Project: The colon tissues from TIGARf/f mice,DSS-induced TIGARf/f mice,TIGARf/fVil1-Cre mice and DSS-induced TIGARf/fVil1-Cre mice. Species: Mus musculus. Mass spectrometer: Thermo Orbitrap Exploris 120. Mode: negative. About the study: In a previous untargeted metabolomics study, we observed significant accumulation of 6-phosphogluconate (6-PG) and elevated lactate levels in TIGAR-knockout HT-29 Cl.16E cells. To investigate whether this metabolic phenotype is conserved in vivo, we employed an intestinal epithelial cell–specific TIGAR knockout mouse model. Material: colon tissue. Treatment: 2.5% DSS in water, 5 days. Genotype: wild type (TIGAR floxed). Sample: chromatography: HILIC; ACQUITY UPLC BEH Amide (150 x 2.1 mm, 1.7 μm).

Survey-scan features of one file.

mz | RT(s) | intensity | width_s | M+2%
122.9758 | 191 | 4.2e5 | 7 | -
213.9058 | 191 | 1.7e5 | 22 | -
218.8765 | 191 | 9.0e5 | 35 | -
176.9811 | 191 | 1.8e5 | 29 | -
192.9587 | 191 | 9.4e5 | 38 | -
197.9064 | 191 | 2.9e5 | 43 | -
788.5218 | 192 | 3.6e5 | 2 | -
149.0244 | 192 | 2.3e5 | 11 | -
231.9436 | 192 | 2.3e5 | 10 | -
790.5370 | 192 | 1.7e5 | 2 | -
274.9617 | 192 | 1.7e5 | 28 | -
193.8542 | 192 | 1.3e5 | 13 | -
113.0244 | 192 | 4.1e5 | 5 | -
268.9108 | 192 | 1.3e5 | 14 | -
187.8848 | 192 | 1.3e5 | 33 | -
210.9308 | 192 | 3.2e5 | 33 | -
275.0086 | 192 | 1.9e5 | 3 | -
199.0223 | 192 | 1.8e5 | 3 | -
786.5070 | 192 | 1.6e5 | 2 | -
89.0244 | 193 | 6.4e5 | 4 | -
220.9959 | 193 | 4.2e5 | 92 | -
189.8615 | 193 | 3.6e5 | 28 | -
191.8581 | 193 | 2.8e5 | 25 | -
117.0192 | 193 | 2.5e5 | 3 | -
116.9725 | 193 | 4.4e5 | 19 | -
132.8679 | 193 | 3.5e5 | 12 | -
206.0129 | 193 | 2.1e5 | 3 | -
143.9915 | 193 | 9.4e5 | 44 | -
764.5186 | 193 | 2.6e5 | 3 | -
212.9274 | 193 | 2.2e5 | 29 | -
766.5400 | 193 | 1.8e5 | 3 | -
194.8777 | 193 | 1.7e5 | 38 | -
180.0340 | 193 | 1.7e5 | 3 | -
201.9970 | 193 | 1.6e5 | 4 | -
456.9950 | 193 | 1.5e5 | 19 | -
92.9280 | 194 | 2.7e5 | 15 | -
198.9080 | 194 | 2.6e5 | 12 | -
164.8394 | 194 | 1.3e5 | 14 | -
194.9557 | 194 | 3.2e5 | 37 | -
762.5074 | 194 | 7.5e5 | 3 | -
359.0142 | 194 | 1.9e5 | 37 | -
197.9302 | 194 | 1.7e5 | 17 | -
383.9832 | 194 | 1.4e5 | 16 | -
162.8425 | 194 | 1.3e5 | 12 | -
121.9441 | 194 | 3.3e5 | 27 | -
301.9807 | 194 | 3.0e5 | 44 | -
200.9047 | 194 | 1.2e5 | 14 | -
94.9251 | 195 | 1.8e5 | 15 | -
118.9696 | 195 | 1.6e5 | 19 | -
119.9470 | 195 | 9.5e5 | 16 | -
222.9521 | 195 | 7.2e5 | 53 | -
738.5079 | 195 | 3.0e5 | 3 | -
167.8367 | 196 | 1.9e5 | 7 | -
211.9467 | 196 | 6.5e5 | 28 | -
206.9746 | 196 | 2.0e5 | 22 | -
144.8664 | 196 | 6.2e5 | 28 | -
201.8478 | 196 | 4.1e5 | 29 | -
80.9651 | 196 | 8.1e5 | 1 | -
79.9574 | 196 | 2.6e5 | 1 | -
476.2783 | 196 | 2.0e5 | 10 | -
165.8374 | 197 | 5.3e5 | 32 | -
182.9301 | 197 | 1.5e5 | 29 | -
292.8877 | 197 | 1.4e5 | 3 | -
485.0138 | 197 | 1.6e5 | 3 | -
134.8947 | 197 | 5.8e5 | 3 | -
403.0103 | 197 | 5.7e5 | 3 | -
146.8635 | 197 | 4.2e5 | 27 | -
79.9575 | 197 | 3.5e5 | 2 | -
298.8821 | 197 | 3.1e5 | 2 | -
263.9698 | 197 | 2.4e5 | 4 | -
518.9809 | 197 | 2.2e5 | 3 | -
344.9287 | 197 | 2.1e5 | 3 | -
721.0405 | 197 | 2.0e5 | 2 | -
295.8830 | 197 | 1.7e5 | 2 | -
406.9846 | 197 | 1.7e5 | 3 | -
551.0073 | 197 | 1.6e5 | 2 | -
409.0275 | 197 | 1.5e5 | 4 | -
319.9064 | 197 | 1.5e5 | 3 | -
442.9842 | 197 | 1.4e5 | 2 | -
491.9621 | 197 | 1.4e5 | 3 | -
222.8741 | 197 | 1.3e5 | 14 | -
290.8916 | 197 | 1.3e5 | 4 | -
161.9137 | 197 | 1.3e5 | 4 | -
80.9652 | 198 | 1.0e6 | 2 | -
85.0043 | 198 | 9.7e5 | 2 | -
293.8862 | 198 | 7.2e5 | 2 | -
535.0332 | 198 | 6.6e5 | 2 | 13
418.9398 | 198 | 6.6e5 | 2 | -
445.9588 | 198 | 6.0e5 | 2 | 47
364.9991 | 198 | 5.4e5 | 2 | -
278.9591 | 198 | 5.2e5 | 3 | -
420.9359 | 198 | 4.8e5 | 2 | 32
198.9039 | 198 | 4.4e5 | 5 | -
326.9566 | 198 | 4.0e5 | 4 | -
327.0438 | 198 | 3.7e5 | 2 | -
419.9376 | 198 | 3.5e5 | 2 | -
279.9566 | 198 | 3.5e5 | 3 | -
220.9849 | 198 | 3.4e5 | 3 | -
427.9865 | 198 | 3.0e5 | 3 | -
620.0108 | 198 | 2.8e5 | 3 | -
318.9082 | 198 | 2.7e5 | 3 | -
254.9147 | 198 | 2.5e5 | 3 | -
255.9124 | 198 | 2.5e5 | 3 | -
173.8821 | 198 | 2.3e5 | 9 | -
425.0125 | 198 | 2.3e5 | 3 | -
305.0307 | 198 | 2.2e5 | 2 | -
281.9336 | 198 | 2.2e5 | 3 | -
280.9544 | 198 | 2.2e5 | 4 | -
256.9107 | 198 | 2.1e5 | 3 | -
431.0286 | 198 | 2.1e5 | 2 | -
529.0169 | 198 | 2.0e5 | 2 | -
136.8917 | 198 | 2.0e5 | 3 | -
164.0176 | 198 | 1.8e5 | 3 | -
507.0155 | 198 | 1.7e5 | 3 | -
164.0149 | 198 | 1.5e5 | 3 | -
327.0248 | 198 | 1.5e5 | 4 | -
635.9846 | 198 | 1.5e5 | 2 | -
185.0002 | 198 | 1.5e5 | 3 | -
310.9792 | 198 | 1.5e5 | 3 | -
546.9888 | 198 | 1.3e5 | 2 | -
323.9820 | 198 | 4.1e5 | 4 | -
434.0030 | 198 | 3.4e5 | 3 | -
296.9629 | 198 | 2.8e5 | 4 | -
296.8852 | 198 | 2.3e5 | 2 | -
317.9103 | 198 | 2.1e5 | 3 | -
300.8799 | 198 | 2.0e5 | 2 | -
613.9937 | 198 | 1.6e5 | 3 | -
420.9828 | 198 | 1.3e5 | 3 | -
213.8830 | 198 | 1.3e5 | 6 | -
190.8593 | 198 | 8.1e5 | 28 | -
171.8852 | 198 | 7.1e5 | 19 | -
217.8782 | 198 | 5.8e5 | 20 | -
405.9851 | 198 | 1.9e5 | 4 | -
299.9374 | 198 | 1.7e5 | 4 | -
212.7858 | 198 | 1.5e5 | 23 | -
378.9659 | 198 | 1.3e5 | 4 | -
192.8563 | 198 | 5.6e5 | 28 | -
163.8403 | 198 | 5.6e5 | 31 | -
219.8754 | 198 | 2.1e5 | 21 | -
173.8315 | 199 | 3.3e5 | 28 | -
175.8284 | 199 | 1.3e5 | 24 | -
153.9816 | 199 | 1.7e5 | 7 | -
116.9286 | 200 | 8.0e5 | 3 | -
257.0779 | 200 | 1.6e5 | 3 | -
249.0880 | 200 | 2.3e5 | 4 | -
195.9333 | 200 | 4.6e5 | 12 | -
305.0230 | 200 | 2.0e5 | 13 | -
127.9989 | 200 | 1.8e5 | 2 | -
202.0722 | 201 | 4.0e5 | 3 | -
168.9144 | 201 | 1.6e5 | 12 | -
196.0113 | 201 | 1.3e5 | 3 | -
198.9079 | 201 | 2.9e5 | 9 | -
127.9989 | 202 | 2.3e5 | 1 | -
112.0405 | 202 | 1.6e5 | 3 | -
119.9470 | 202 | 7.8e5 | 1 | -
204.9246 | 202 | 1.3e5 | 11 | -
246.8951 | 202 | 1.9e5 | 10 | -
218.0306 | 202 | 1.4e5 | 7 | -
247.8923 | 203 | 6.0e5 | 10 | -
127.9990 | 203 | 2.5e5 | 1 | -
356.9642 | 203 | 1.3e5 | 9 | -
119.9470 | 203 | 8.3e5 | 9 | -
266.9154 | 203 | 3.0e5 | 9 | -
197.9064 | 204 | 2.1e5 | 9 | -
268.9108 | 205 | 1.3e5 | 9 | -
170.8874 | 205 | 1.8e5 | 18 | -
127.9989 | 206 | 1.9e5 | 1 | -
116.9285 | 207 | 4.4e5 | 2 | -
112.9856 | 208 | 3.6e5 | 2 | -
127.9990 | 208 | 1.3e5 | 4 | -
112.9856 | 210 | 3.9e5 | 3 | -
123.9021 | 210 | 1.6e5 | 20 | -
99.0087 | 210 | 1.3e5 | 9 | -
134.8947 | 210 | 3.7e5 | 9 | -
161.0092 | 210 | 1.3e5 | 5 | -
93.0207 | 211 | 2.2e5 | 10 | -
353.2327 | 211 | 1.4e5 | 4 | -
630.3412 | 211 | 1.3e5 | 2 | -
129.0557 | 212 | 3.0e5 | 4 | -
112.9856 | 212 | 3.7e5 | 3 | -
286.0932 | 213 | 7.3e5 | 10 | -
115.0401 | 213 | 3.4e5 | 3 | -
112.9858 | 214 | 3.2e5 | 1 | -
218.7784 | 214 | 1.4e5 | 24 | -
176.8260 | 215 | 5.2e5 | 29 | -
214.7832 | 215 | 2.8e5 | 26 | -
216.7806 | 215 | 2.6e5 | 25 | -
303.2330 | 215 | 3.9e5 | 4 | -
120.0316 | 215 | 3.3e5 | 1 | -
281.2486 | 217 | 8.8e5 | 3 | 3
555.2723 | 217 | 2.6e5 | 3 | -
191.0826 | 217 | 2.5e5 | 3 | -
223.7982 | 217 | 1.6e5 | 5 | -
428.0864 | 217 | 4.1e5 | 3 | -
418.0962 | 217 | 1.7e5 | 3 | -
236.0677 | 217 | 1.5e5 | 3 | -
304.1038 | 217 | 5.2e5 | 9 | -
123.9021 | 217 | 2.5e5 | 8 | -
278.0782 | 217 | 2.5e5 | 2 | -
204.1241 | 217 | 1.9e5 | 2 | -
279.2329 | 218 | 7.2e5 | 3 | 4
556.3040 | 218 | 3.3e5 | 3 | -
242.2126 | 218 | 1.4e5 | 3 | -
458.3483 | 219 | 1.3e5 | 3 | -
552.2731 | 219 | 8.0e5 | 3 | -
134.8946 | 219 | 2.6e5 | 1 | -
509.2882 | 219 | 1.3e5 | 4 | -
554.2885 | 219 | 1.3e5 | 3 | -
247.8923 | 220 | 3.2e5 | 5 | -
762.5844 | 220 | 2.6e5 | 3 | -
93.0206 | 220 | 2.2e5 | 4 | -
120.0316 | 221 | 3.5e5 | 7 | -
506.2887 | 221 | 3.2e5 | 3 | -
217.8782 | 221 | 2.8e5 | 5 | -
175.8284 | 221 | 1.3e5 | 6 | -
216.8804 | 221 | 8.8e5 | 5 | -
210.9500 | 221 | 2.9e5 | 5 | -
253.2173 | 221 | 2.6e5 | 3 | -
244.8970 | 221 | 2.5e5 | 5 | -
759.5656 | 221 | 2.2e5 | 3 | -
507.2723 | 221 | 1.8e5 | 3 | -
407.2798 | 221 | 1.8e5 | 3 | -
198.9039 | 221 | 1.4e5 | 4 | -
218.8765 | 221 | 5.2e5 | 5 | -
144.8664 | 221 | 5.0e5 | 5 | -
211.9467 | 221 | 3.3e5 | 5 | -
190.8592 | 221 | 6.6e5 | 4 | -
761.5811 | 221 | 6.0e5 | 3 | -
163.8403 | 221 | 5.3e5 | 7 | -
165.8373 | 221 | 4.8e5 | 8 | -
171.8852 | 221 | 3.6e5 | 5 | -
216.7806 | 221 | 2.4e5 | 5 | -
195.8552 | 222 | 1.0e6 | 5 | -
176.8260 | 222 | 5.2e5 | 9 | -
192.8563 | 222 | 4.3e5 | 5 | -
146.8635 | 222 | 3.8e5 | 5 | -
214.7831 | 222 | 2.6e5 | 5 | -
189.8615 | 222 | 2.2e5 | 5 | -
220.8731 | 222 | 1.5e5 | 5 | -
483.2726 | 222 | 1.5e5 | 3 | -
504.2731 | 222 | 1.4e5 | 3 | -
201.8478 | 222 | 3.2e5 | 6 | -
111.0200 | 223 | 5.3e5 | 1 | -
134.0472 | 223 | 5.7e5 | 1 | -
227.2016 | 223 | 4.2e5 | 3 | -
325.0653 | 223 | 5.4e5 | 2 | -
152.0353 | 223 | 2.2e5 | 3 | -
301.0207 | 223 | 1.4e5 | 2 | -
111.0200 | 223 | 7.4e5 | 1 | -
110.0248 | 223 | 4.3e5 | 2 | -
112.0516 | 223 | 3.7e5 | 1 | -
189.0669 | 223 | 3.3e5 | 2 | -
153.0306 | 223 | 2.2e5 | 3 | -
79.9573 | 223 | 2.0e5 | 8 | -
367.0448 | 223 | 1.8e5 | 2 | -
328.0398 | 223 | 1.6e5 | 2 | -
94.9808 | 224 | 4.0e5 | 9 | -
225.1861 | 224 | 1.3e5 | 3 | -
112.0517 | 225 | 8.3e5 | 2 | -
329.0852 | 225 | 2.8e5 | 2 | -
82.2772 | 225 | 2.3e5 | 1 | -
256.8884 | 226 | 1.9e5 | 2 | -
128.0176 | 226 | 1.8e5 | 2 | -
258.8853 | 226 | 1.5e5 | 2 | -
245.8948 | 226 | 1.0e6 | 2 | -
169.8340 | 226 | 7.9e5 | 3 | -
171.8309 | 226 | 3.9e5 | 2 | -
247.8923 | 226 | 1.4e5 | 2 | -
167.8369 | 227 | 6.1e5 | 3 | -
112.9856 | 227 | 5.9e5 | 7 | -
79.4978 | 227 | 4.4e5 | 1 | -
114.0561 | 227 | 2.2e5 | 3 | -
723.5033 | 227 | 1.9e5 | 3 | -
120.0316 | 227 | 4.2e5 | 4 | -
677.4958 | 227 | 3.6e5 | 3 | -
763.5090 | 227 | 1.7e5 | 3 | -
626.3459 | 227 | 1.6e5 | 3 | -
819.5232 | 227 | 1.6e5 | 3 | -
795.4329 | 227 | 1.6e5 | 3 | -
82.3891 | 227 | 9.6e5 | 3 | -
81.9471 | 227 | 7.5e5 | 3 | -
79.3869 | 227 | 7.1e5 | 3 | -
79.4973 | 227 | 5.4e5 | 2 | -
82.0586 | 227 | 3.0e5 | 3 | -
825.4701 | 227 | 2.3e5 | 3 | -
79.6088 | 227 | 2.0e5 | 3 | -
664.3803 | 227 | 1.4e5 | 2 | -
202.0788 | 228 | 1.1e6 | 3 | -
759.4209 | 228 | 3.0e5 | 3 | -
757.4227 | 228 | 2.7e5 | 3 | -
169.8777 | 228 | 2.6e5 | 109 | -
203.0872 | 228 | 2.3e5 | 3 | -
82.5005 | 228 | 2.1e5 | 3 | -
798.4497 | 228 | 1.9e5 | 3 | 40
94.9808 | 228 | 4.2e5 | 12 | -
602.3460 | 228 | 3.5e5 | 3 | -
538.3515 | 228 | 3.5e5 | 3 | -
167.8776 | 228 | 3.1e5 | 110 | -
813.5348 | 228 | 2.1e5 | 2 | -
585.3529 | 228 | 1.8e5 | 3 | -
565.3623 | 228 | 3.6e5 | 3 | -
508.3401 | 228 | 1.7e5 | 3 | -
558.3332 | 228 | 1.6e5 | 3 | -
199.1703 | 228 | 1.3e5 | 3 | -
428.0864 | 228 | 1.3e5 | 7 | -
220.0088 | 229 | 4.5e5 | 2 | -
293.0517 | 229 | 2.0e5 | 2 | -
211.0361 | 229 | 1.9e5 | 10 | -
92.0254 | 229 | 1.8e5 | 3 | -
192.9899 | 229 | 1.7e5 | 3 | -
658.3948 | 229 | 1.3e5 | 1 | -
580.3620 | 229 | 5.2e5 | 3 | -
119.9470 | 229 | 3.7e5 | 4 | -
207.9534 | 229 | 2.7e5 | 4 | -
217.0341 | 229 | 1.8e5 | 2 | -
293.0205 | 229 | 1.4e5 | 2 | -
232.9994 | 229 | 1.4e5 | 3 | -
136.8917 | 229 | 2.0e5 | 3 | -
101.0244 | 229 | 1.7e5 | 3 | -
610.4089 | 230 | 2.4e5 | 3 | -
201.8479 | 230 | 1.8e5 | 3 | -
197.8522 | 230 | 7.3e5 | 3 | 55
195.8552 | 230 | 5.1e5 | 3 | -
176.8260 | 230 | 3.7e5 | 3 | -
190.8593 | 230 | 2.4e5 | 2 | -
144.8664 | 230 | 2.0e5 | 2 | -
530.3017 | 231 | 2.4e5 | 3 | 34
192.8563 | 231 | 1.7e5 | 2 | -
557.3209 | 231 | 3.0e5 | 3 | -
608.3934 | 231 | 2.3e5 | 3 | -
537.3310 | 231 | 6.2e5 | 3 | -
480.3092 | 231 | 3.5e5 | 3 | -
596.3934 | 231 | 3.2e5 | 3 | -
636.3492 | 231 | 2.4e5 | 3 | -
82.2776 | 232 | 4.9e5 | 2 | -
717.4773 | 232 | 2.1e5 | 2 | -
743.5017 | 232 | 1.9e5 | 2 | -
802.4831 | 232 | 1.5e5 | 2 | -
466.0905 | 232 | 1.9e5 | 2 | -
606.3779 | 232 | 2.2e5 | 3 | -
680.3546 | 232 | 1.3e5 | 3 | -
740.3695 | 232 | 2.4e5 | 2 | -
508.3406 | 233 | 1.1e6 | 2 | 5
585.3522 | 233 | 1.0e6 | 3 | 6
558.3334 | 233 | 9.5e5 | 3 | 33
664.3806 | 233 | 8.8e5 | 3 | 8
120.0316 | 233 | 3.7e5 | 10 | -
640.3363 | 233 | 1.9e5 | 3 | 43
746.3842 | 233 | 1.6e5 | 3 | -
667.3556 | 233 | 1.5e5 | 3 | -
610.3728 | 233 | 1.3e5 | 2 | -
556.3183 | 233 | 1.4e5 | 2 | -
563.3469 | 234 | 3.1e5 | 3 | -
583.3369 | 234 | 1.8e5 | 2 | -
506.3251 | 234 | 1.6e5 | 3 | -
189.8616 | 234 | 1.6e5 | 5 | -
245.8948 | 234 | 7.0e5 | 1 | -
209.9490 | 234 | 4.3e5 | 1 | -
216.8804 | 234 | 4.2e5 | 2 | -
163.8403 | 234 | 3.3e5 | 2 | -
165.8373 | 234 | 3.0e5 | 2 | -
171.8309 | 234 | 3.0e5 | 21 | -
218.8765 | 234 | 2.6e5 | 2 | -
190.8592 | 234 | 2.5e5 | 2 | -
268.9198 | 234 | 2.0e5 | 3 | -
144.8664 | 234 | 1.9e5 | 2 | -
146.8634 | 234 | 1.5e5 | 1 | -
191.8581 | 234 | 1.4e5 | 5 | -
662.3649 | 234 | 1.4e5 | 3 | -
568.3620 | 234 | 1.1e6 | 3 | -
131.0714 | 234 | 3.8e5 | 3 | -
660.3491 | 234 | 2.6e5 | 3 | -
99.0086 | 234 | 2.0e5 | 1 | -
464.3146 | 235 | 6.1e5 | 2 | -
504.3092 | 235 | 4.0e5 | 2 | -
287.9943 | 235 | 4.4e5 | 7 | -
581.3211 | 235 | 3.1e5 | 3 | -
93.0207 | 235 | 2.3e5 | 36 | -
171.9864 | 235 | 1.7e5 | 4 | -
561.3310 | 235 | 7.5e5 | 3 | -
83.0251 | 235 | 1.6e5 | 45 | -
498.3546 | 236 | 3.4e5 | 3 | 20
211.9292 | 236 | 3.1e5 | 3 | -
425.1227 | 236 | 3.0e5 | 3 | -
652.3238 | 236 | 2.2e5 | 2 | -
470.3233 | 236 | 1.9e5 | 3 | -
462.2988 | 236 | 1.1e6 | 2 | -
129.0194 | 236 | 7.8e5 | 3 | -
712.3355 | 236 | 4.9e5 | 3 | -
191.0197 | 236 | 3.7e5 | 3 | -
1049.6783 | 236 | 3.7e5 | 2 | -
238.9482 | 236 | 3.1e5 | 3 | -
566.3829 | 236 | 3.0e5 | 3 | -
718.3524 | 236 | 1.7e5 | 3 | -
615.2800 | 236 | 1.5e5 | 3 | -
582.3414 | 236 | 1.5e5 | 2 | -
729.4693 | 236 | 1.4e5 | 2 | 39
756.4861 | 236 | 1.3e5 | 2 | -
540.3305 | 236 | 7.2e5 | 4 | 12
612.3051 | 236 | 2.6e5 | 3 | 37
